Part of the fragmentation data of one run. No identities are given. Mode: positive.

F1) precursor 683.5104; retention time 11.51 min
| m/z | rel. int. |
|---|---|
| 129.988 | 47 |
| 147.112 | 41 |
| 158.962 | 100 |
| 184.888 | 43 |
| 244.128 | 34 |
| 265.185 | 33 |
| 265.958 | 44 |
| 322.873 | 32 |
| 391.185 | 32 |
| 401.936 | 35 |
| 437.167 | 35 |
| 454.512 | 33 |
| 479.966 | 36 |
| 494.564 | 34 |
| 544.057 | 36 |
| 563.515 | 35 |
| 584.901 | 32 |
| 598.309 | 32 |
| 613.336 | 44 |
| 650.379 | 33 |
| 681.416 | 59 |
| 681.502 | 38 |

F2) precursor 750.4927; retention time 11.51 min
| m/z | rel. int. |
|---|---|
| 204.053 | 3 |
| 226.952 | 6 |
| 311.008 | 3 |
| 362.915 | 4 |
| 401.949 | 3 |
| 432.726 | 3 |
| 631.422 | 4 |
| 684.440 | 4 |
| 693.350 | 11 |
| 694.343 | 4 |
| 695.339 | 4 |
| 709.380 | 100 |
| 710.383 | 32 |
| 710.511 | 3 |
| 711.381 | 46 |
| 712.381 | 23 |
| 713.387 | 4 |
| 746.842 | 10 |
| 747.544 | 4 |
| 747.850 | 12 |
| 748.425 | 3 |
| 748.852 | 3 |

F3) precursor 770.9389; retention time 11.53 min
| m/z | rel. int. |
|---|---|
| 133.984 | 17 |
| 158.963 | 49 |
| 226.952 | 100 |
| 227.955 | 17 |
| 271.138 | 13 |
| 311.935 | 18 |
| 333.943 | 17 |
| 351.161 | 16 |
| 362.928 | 28 |
| 430.911 | 53 |
| 469.921 | 34 |
| 495.209 | 15 |
| 497.940 | 13 |
| 498.902 | 85 |
| 499.902 | 16 |
| 566.886 | 39 |
| 568.931 | 14 |
| 574.536 | 14 |
| 634.877 | 33 |
| 702.383 | 22 |
| 702.862 | 13 |
| 727.197 | 13 |

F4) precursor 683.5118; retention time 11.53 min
| m/z | rel. int. |
|---|---|
| 150.123 | 46 |
| 158.963 | 87 |
| 189.089 | 54 |
| 190.097 | 52 |
| 226.954 | 100 |
| 233.193 | 48 |
| 242.919 | 46 |
| 253.104 | 47 |
| 265.975 | 47 |
| 345.031 | 48 |
| 362.930 | 70 |
| 430.906 | 49 |
| 437.245 | 47 |
| 444.868 | 52 |
| 478.136 | 47 |
| 528.920 | 46 |
| 613.341 | 88 |
| 639.573 | 49 |
| 669.915 | 51 |
| 680.951 | 66 |
| 681.357 | 63 |
| 681.440 | 66 |

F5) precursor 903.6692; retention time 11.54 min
| m/z | rel. int. |
|---|---|
| 158.966 | 23 |
| 224.243 | 11 |
| 226.951 | 100 |
| 227.955 | 10 |
| 294.937 | 11 |
| 362.926 | 22 |
| 430.912 | 28 |
| 438.503 | 12 |
| 448.957 | 9 |
| 455.317 | 11 |
| 566.889 | 29 |
| 567.906 | 15 |
| 575.276 | 12 |
| 621.876 | 10 |
| 634.876 | 31 |
| 700.496 | 10 |
| 702.860 | 37 |
| 728.846 | 10 |
| 770.847 | 25 |
| 771.860 | 10 |
| 835.003 | 10 |
| 899.594 | 11 |

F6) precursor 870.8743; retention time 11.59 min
| m/z | rel. int. |
|---|---|
| 150.074 | 12 |
| 158.967 | 15 |
| 176.047 | 10 |
| 216.919 | 13 |
| 226.952 | 100 |
| 252.867 | 10 |
| 274.026 | 12 |
| 294.936 | 15 |
| 362.924 | 18 |
| 401.382 | 12 |
| 430.915 | 14 |
| 454.528 | 10 |
| 455.324 | 10 |
| 469.929 | 18 |
| 498.907 | 11 |
| 537.919 | 10 |
| 566.884 | 19 |
| 620.424 | 11 |
| 702.875 | 13 |
| 789.891 | 12 |
| 830.271 | 14 |
| 867.547 | 15 |

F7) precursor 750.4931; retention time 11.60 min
| m/z | rel. int. |
|---|---|
| 693.349 | 5 |
| 694.348 | 2 |
| 709.380 | 100 |
| 710.383 | 37 |
| 711.381 | 47 |
| 712.381 | 24 |
| 713.385 | 2 |
| 746.850 | 3 |
| 747.846 | 2 |

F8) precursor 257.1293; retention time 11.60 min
| m/z | rel. int. |
|---|---|
| 155.074 | 37 |
| 171.092 | 42 |
| 188.991 | 40 |
| 239.150 | 100 |
| 255.126 | 42 |
| 255.171 | 52 |
| 255.193 | 76 |

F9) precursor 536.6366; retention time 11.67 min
| m/z | rel. int. |
|---|---|
| 122.102 | 38 |
| 184.899 | 35 |
| 218.859 | 36 |
| 228.959 | 33 |
| 265.963 | 93 |
| 284.296 | 100 |
| 334.975 | 40 |
| 351.196 | 35 |
| 359.109 | 33 |
| 368.943 | 35 |
| 369.176 | 46 |
| 382.403 | 53 |
| 440.152 | 41 |
| 451.112 | 35 |
| 464.525 | 40 |
| 492.535 | 59 |
| 494.530 | 54 |
| 500.308 | 41 |
| 508.545 | 50 |
| 516.569 | 38 |
| 534.337 | 78 |
| 534.575 | 86 |

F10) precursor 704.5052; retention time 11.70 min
| m/z | rel. int. |
|---|---|
| 90.980 | 9 |
| 147.120 | 22 |
| 158.962 | 33 |
| 160.965 | 8 |
| 189.162 | 11 |
| 226.951 | 100 |
| 268.961 | 9 |
| 289.100 | 28 |
| 298.922 | 8 |
| 305.080 | 10 |
| 345.161 | 68 |
| 361.142 | 11 |
| 362.927 | 21 |
| 401.218 | 15 |
| 402.223 | 16 |
| 417.211 | 10 |
| 430.913 | 78 |
| 431.921 | 16 |
| 498.907 | 13 |
| 567.895 | 11 |
| 701.377 | 8 |
| 701.434 | 14 |

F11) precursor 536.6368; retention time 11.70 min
| m/z | rel. int. |
|---|---|
| 129.988 | 34 |
| 130.991 | 35 |
| 197.973 | 37 |
| 200.958 | 35 |
| 226.954 | 85 |
| 254.280 | 32 |
| 265.963 | 68 |
| 284.290 | 100 |
| 285.293 | 46 |
| 401.937 | 45 |
| 453.779 | 31 |
| 469.279 | 31 |
| 469.932 | 33 |
| 470.305 | 30 |
| 494.527 | 52 |
| 495.538 | 32 |
| 498.902 | 35 |
| 500.285 | 30 |
| 533.576 | 89 |
| 534.304 | 35 |
| 534.349 | 52 |
| 534.576 | 45 |

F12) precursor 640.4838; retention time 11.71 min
| m/z | rel. int. |
|---|---|
| 108.080 | 52 |
| 158.963 | 68 |
| 175.112 | 48 |
| 214.112 | 46 |
| 226.955 | 61 |
| 227.200 | 45 |
| 255.164 | 51 |
| 255.237 | 45 |
| 265.968 | 79 |
| 283.278 | 43 |
| 284.264 | 51 |
| 311.290 | 85 |
| 422.211 | 54 |
| 430.912 | 100 |
| 471.918 | 53 |
| 566.870 | 51 |
| 569.314 | 60 |
| 570.318 | 79 |
| 617.895 | 46 |
| 629.165 | 53 |
| 637.397 | 73 |
| 638.683 | 71 |

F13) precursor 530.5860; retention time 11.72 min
| m/z | rel. int. |
|---|---|
| 90.976 | 15 |
| 129.984 | 13 |
| 158.965 | 36 |
| 166.088 | 12 |
| 191.935 | 16 |
| 226.953 | 100 |
| 227.951 | 19 |
| 257.078 | 16 |
| 265.964 | 23 |
| 299.233 | 15 |
| 319.141 | 15 |
| 320.151 | 12 |
| 352.252 | 12 |
| 362.929 | 14 |
| 373.256 | 12 |
| 384.204 | 14 |
| 455.286 | 13 |
| 461.895 | 12 |
| 520.185 | 18 |
| 522.357 | 12 |
| 526.280 | 14 |
| 528.545 | 24 |

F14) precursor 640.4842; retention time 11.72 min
| m/z | rel. int. |
|---|---|
| 108.078 | 34 |
| 130.163 | 39 |
| 137.109 | 36 |
| 170.092 | 39 |
| 170.157 | 42 |
| 226.954 | 100 |
| 265.956 | 38 |
| 288.163 | 36 |
| 296.331 | 38 |
| 312.295 | 39 |
| 333.959 | 36 |
| 340.148 | 34 |
| 407.225 | 39 |
| 441.331 | 39 |
| 449.225 | 35 |
| 459.286 | 36 |
| 503.081 | 39 |
| 569.312 | 65 |
| 570.327 | 42 |
| 606.894 | 37 |
| 636.916 | 43 |
| 638.608 | 48 |

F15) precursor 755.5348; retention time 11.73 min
| m/z | rel. int. |
|---|---|
| 226.951 | 3 |
| 694.354 | 3 |
| 695.352 | 3 |
| 696.355 | 6 |
| 710.386 | 35 |
| 711.381 | 100 |
| 712.385 | 57 |
| 713.386 | 17 |
| 714.386 | 5 |
| 753.407 | 2 |

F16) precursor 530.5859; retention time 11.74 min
| m/z | rel. int. |
|---|---|
| 125.054 | 23 |
| 158.964 | 44 |
| 175.974 | 27 |
| 201.110 | 21 |
| 221.138 | 24 |
| 226.952 | 100 |
| 227.951 | 30 |
| 228.787 | 22 |
| 254.142 | 23 |
| 255.934 | 25 |
| 326.934 | 23 |
| 362.922 | 30 |
| 364.166 | 44 |
| 393.212 | 21 |
| 430.945 | 31 |
| 445.244 | 21 |
| 461.147 | 22 |
| 469.803 | 23 |
| 488.463 | 21 |
| 490.801 | 22 |
| 504.215 | 24 |
| 528.550 | 44 |

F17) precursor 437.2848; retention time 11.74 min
| m/z | rel. int. |
|---|---|
| 129.986 | 64 |
| 130.995 | 100 |
| 132.985 | 73 |
| 185.008 | 61 |
| 217.105 | 78 |
| 226.952 | 61 |
| 230.002 | 62 |
| 232.984 | 66 |
| 252.877 | 67 |
| 300.974 | 70 |
| 322.030 | 56 |
| 367.938 | 70 |
| 371.157 | 78 |
| 393.224 | 81 |
| 399.157 | 55 |
| 434.276 | 53 |
| 435.231 | 66 |
| 435.277 | 56 |
| 435.302 | 52 |
| 435.352 | 70 |

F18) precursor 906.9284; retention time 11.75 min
| m/z | rel. int. |
|---|---|
| 158.968 | 12 |
| 226.952 | 100 |
| 265.961 | 14 |
| 362.926 | 44 |
| 401.949 | 11 |
| 430.874 | 10 |
| 430.914 | 34 |
| 431.923 | 13 |
| 494.559 | 21 |
| 498.901 | 18 |
| 530.846 | 11 |
| 566.895 | 10 |
| 572.947 | 11 |
| 634.871 | 35 |
| 694.859 | 11 |
| 741.883 | 10 |
| 770.852 | 46 |
| 838.839 | 26 |
| 839.545 | 10 |
| 841.206 | 9 |
| 903.567 | 34 |
| 904.567 | 22 |

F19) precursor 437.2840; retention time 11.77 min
| m/z | rel. int. |
|---|---|
| 142.158 | 65 |
| 168.037 | 100 |
| 200.104 | 89 |
| 214.249 | 82 |
| 233.069 | 65 |
| 233.981 | 75 |
| 236.980 | 75 |
| 282.277 | 67 |
| 297.101 | 71 |
| 299.098 | 75 |
| 320.861 | 84 |
| 335.681 | 76 |
| 337.269 | 64 |
| 350.133 | 73 |
| 369.189 | 71 |
| 375.291 | 65 |
| 398.997 | 64 |
| 434.206 | 65 |
| 434.283 | 69 |
| 434.749 | 96 |
| 435.338 | 64 |

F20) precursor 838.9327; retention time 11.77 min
| m/z | rel. int. |
|---|---|
| 128.161 | 7 |
| 156.996 | 7 |
| 158.966 | 19 |
| 197.978 | 7 |
| 226.952 | 100 |
| 354.912 | 7 |
| 362.926 | 22 |
| 366.900 | 7 |
| 401.932 | 10 |
| 430.912 | 27 |
| 461.035 | 7 |
| 498.900 | 13 |
| 537.905 | 8 |
| 566.889 | 29 |
| 567.900 | 13 |
| 605.908 | 7 |
| 634.872 | 21 |
| 702.865 | 28 |
| 722.281 | 7 |
| 770.839 | 7 |
| 771.479 | 11 |
| 771.847 | 6 |

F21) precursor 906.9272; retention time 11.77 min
| m/z | rel. int. |
|---|---|
| 158.964 | 12 |
| 218.916 | 8 |
| 226.951 | 100 |
| 283.261 | 10 |
| 294.944 | 12 |
| 336.929 | 9 |
| 342.015 | 9 |
| 362.926 | 37 |
| 430.914 | 14 |
| 494.567 | 22 |
| 498.903 | 12 |
| 524.514 | 10 |
| 546.028 | 10 |
| 566.893 | 9 |
| 634.875 | 17 |
| 702.864 | 16 |
| 703.876 | 9 |
| 770.843 | 27 |
| 838.839 | 9 |
| 839.854 | 9 |
| 903.562 | 17 |
| 904.563 | 13 |

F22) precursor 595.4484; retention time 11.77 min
| m/z | rel. int. |
|---|---|
| 120.986 | 28 |
| 140.965 | 28 |
| 158.962 | 50 |
| 217.113 | 27 |
| 226.950 | 100 |
| 243.137 | 33 |
| 276.169 | 27 |
| 279.280 | 26 |
| 280.298 | 31 |
| 294.941 | 28 |
| 305.154 | 26 |
| 320.856 | 31 |
| 362.922 | 44 |
| 382.780 | 28 |
| 460.924 | 34 |
| 492.548 | 28 |
| 525.285 | 83 |
| 530.529 | 33 |
| 531.510 | 27 |
| 553.449 | 75 |
| 555.456 | 28 |
| 558.559 | 41 |

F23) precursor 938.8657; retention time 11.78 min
| m/z | rel. int. |
|---|---|
| 158.962 | 9 |
| 197.922 | 10 |
| 226.953 | 100 |
| 227.958 | 13 |
| 228.961 | 9 |
| 265.961 | 10 |
| 322.869 | 10 |
| 400.820 | 10 |
| 423.099 | 9 |
| 430.921 | 27 |
| 494.563 | 20 |
| 518.470 | 9 |
| 522.598 | 15 |
| 566.898 | 19 |
| 634.882 | 28 |
| 634.953 | 10 |
| 641.625 | 11 |
| 695.855 | 9 |
| 702.866 | 12 |
| 771.864 | 10 |
| 822.893 | 10 |
| 935.948 | 10 |

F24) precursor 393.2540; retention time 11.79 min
| m/z | rel. int. |
|---|---|
| 158.961 | 58 |
| 184.891 | 56 |
| 211.195 | 47 |
| 226.950 | 88 |
| 256.967 | 47 |
| 265.968 | 42 |
| 277.102 | 56 |
| 390.237 | 46 |
| 391.193 | 100 |
| 391.292 | 64 |

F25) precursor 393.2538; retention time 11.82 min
| m/z | rel. int. |
|---|---|
| 107.964 | 61 |
| 120.984 | 80 |
| 140.106 | 40 |
| 149.020 | 53 |
| 158.964 | 100 |
| 183.025 | 50 |
| 189.084 | 42 |
| 226.948 | 47 |
| 243.944 | 45 |
| 293.088 | 62 |
| 302.753 | 67 |
| 305.154 | 44 |
| 312.315 | 42 |
| 317.177 | 47 |
| 327.207 | 52 |
| 355.185 | 51 |
| 377.291 | 44 |
| 390.260 | 39 |
| 391.194 | 43 |
| 391.236 | 49 |

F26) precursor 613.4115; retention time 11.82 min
| m/z | rel. int. |
|---|---|
| 108.081 | 77 |
| 109.082 | 95 |
| 122.093 | 100 |
| 147.063 | 61 |
| 217.104 | 61 |
| 221.113 | 51 |
| 226.952 | 65 |
| 283.053 | 98 |
| 304.195 | 60 |
| 311.927 | 93 |
| 343.130 | 69 |
| 351.228 | 57 |
| 355.082 | 63 |
| 392.934 | 52 |
| 415.275 | 54 |
| 451.052 | 54 |
| 460.044 | 54 |
| 566.301 | 52 |
| 611.177 | 56 |
| 611.309 | 64 |
| 611.376 | 63 |
| 611.479 | 55 |

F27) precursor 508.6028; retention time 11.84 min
| m/z | rel. int. |
|---|---|
| 97.103 | 9 |
| 102.092 | 9 |
| 116.055 | 8 |
| 129.985 | 9 |
| 156.144 | 8 |
| 182.888 | 8 |
| 236.989 | 9 |
| 242.285 | 12 |
| 256.262 | 100 |
| 257.270 | 9 |
| 270.311 | 9 |
| 284.295 | 38 |
| 285.299 | 11 |
| 326.352 | 15 |
| 421.217 | 8 |
| 437.231 | 10 |
| 441.295 | 32 |
| 442.287 | 11 |
| 460.291 | 8 |
| 505.536 | 25 |
| 506.546 | 18 |
| 506.983 | 8 |

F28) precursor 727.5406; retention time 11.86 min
| m/z | rel. int. |
|---|---|
| 158.966 | 92 |
| 216.088 | 39 |
| 226.949 | 93 |
| 238.923 | 44 |
| 243.945 | 38 |
| 276.113 | 38 |
| 283.231 | 57 |
| 283.258 | 43 |
| 318.991 | 38 |
| 320.855 | 38 |
| 391.193 | 38 |
| 392.836 | 40 |
| 393.223 | 48 |
| 456.843 | 58 |
| 458.935 | 40 |
| 521.855 | 39 |
| 543.367 | 40 |
| 592.820 | 66 |
| 593.811 | 42 |
| 674.059 | 42 |
| 685.432 | 100 |
| 686.437 | 98 |

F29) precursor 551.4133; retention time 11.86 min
| m/z | rel. int. |
|---|---|
| 195.066 | 7 |
| 213.144 | 5 |
| 242.285 | 6 |
| 243.945 | 5 |
| 249.103 | 6 |
| 265.956 | 8 |
| 271.152 | 6 |
| 298.173 | 6 |
| 298.347 | 11 |
| 370.063 | 6 |
| 382.450 | 5 |
| 481.262 | 17 |
| 503.253 | 6 |
| 507.141 | 7 |
| 507.526 | 6 |
| 508.546 | 100 |
| 509.547 | 56 |
| 514.309 | 7 |
| 516.772 | 6 |
| 548.619 | 7 |
| 549.342 | 10 |
| 549.843 | 7 |

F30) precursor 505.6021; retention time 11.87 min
| m/z | rel. int. |
|---|---|
| 135.118 | 11 |
| 226.256 | 14 |
| 238.253 | 11 |
| 243.119 | 12 |
| 254.142 | 11 |
| 256.263 | 100 |
| 270.319 | 19 |
| 284.296 | 62 |
| 299.311 | 11 |
| 304.977 | 12 |
| 311.209 | 15 |
| 312.322 | 18 |
| 341.728 | 11 |
| 372.963 | 11 |
| 382.399 | 11 |
| 422.210 | 11 |
| 437.236 | 58 |
| 441.302 | 20 |
| 441.756 | 15 |
| 459.221 | 14 |
| 503.224 | 12 |
| 503.304 | 20 |

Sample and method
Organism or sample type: Cyanobacteria
Mass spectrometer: maXis
Preparation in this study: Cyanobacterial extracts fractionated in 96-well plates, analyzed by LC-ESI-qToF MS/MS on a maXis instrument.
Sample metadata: method: LC-ESI-qToF MS/MS, maXis
Study: Cyanobacteria
